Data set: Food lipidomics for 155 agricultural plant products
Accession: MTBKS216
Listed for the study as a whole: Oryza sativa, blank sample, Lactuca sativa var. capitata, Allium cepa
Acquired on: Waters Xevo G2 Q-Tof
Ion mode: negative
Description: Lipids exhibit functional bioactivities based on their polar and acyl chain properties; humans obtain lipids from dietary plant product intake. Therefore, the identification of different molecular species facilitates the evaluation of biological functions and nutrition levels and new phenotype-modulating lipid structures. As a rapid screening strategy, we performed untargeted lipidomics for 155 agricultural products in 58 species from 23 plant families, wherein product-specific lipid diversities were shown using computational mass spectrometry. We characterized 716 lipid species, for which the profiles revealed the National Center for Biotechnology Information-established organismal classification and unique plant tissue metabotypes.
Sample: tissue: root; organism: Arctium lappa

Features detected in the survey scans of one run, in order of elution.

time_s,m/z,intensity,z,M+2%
518,136.0510,1.4e2,-,-
519,694.4576,3.5e2,-,-
519,485.2799,1.8e2,-,-
519,815.4122,2.2e2,-,-
519,219.8410,4.4e2,-,-
519,158.9772,2.9e2,-,-
519,756.4322,2.2e2,-,-
520,756.4486,3.7e2,-,-
520,134.0350,1.6e2,-,-
520,142.8793,2.7e2,-,-
520,106.0390,2.0e2,-,-
520,132.0475,1.6e2,-,-
520,780.4421,2.6e2,-,-
520,142.8836,2.4e2,-,-
520,769.4187,1.7e2,-,-
520,120.0535,1.4e2,-,-
521,322.7151,4.4e2,-,-
521,187.9420,2.6e2,-,-
521,110.0352,3.5e2,-,-
521,100.9335,2.5e2,-,-
521,734.4691,1.8e2,-,-
521,758.4547,2.0e2,-,-
521,138.0223,1.4e2,-,-
521,216.9060,1.9e2,-,-
521,139.0110,1.6e2,-,-
522,729.4272,2.2e2,-,-
523,146.9687,4.2e2,-,-
523,691.4337,1.7e2,-,-
523,197.8098,2.3e2,-,-
523,322.7140,4.3e2,-,-
523,791.4195,3.6e2,-,-
523,144.8808,3.1e2,-,-
523,756.4382,2.4e2,-,-
524,324.7123,2.8e2,-,-
524,673.4778,2.6e2,-,-
524,767.4158,1.9e2,-,-
524,124.0486,1.5e2,-,-
525,870.6103,1.4e2,-,-
525,123.0574,1.7e2,-,-
525,674.4676,1.4e2,-,-
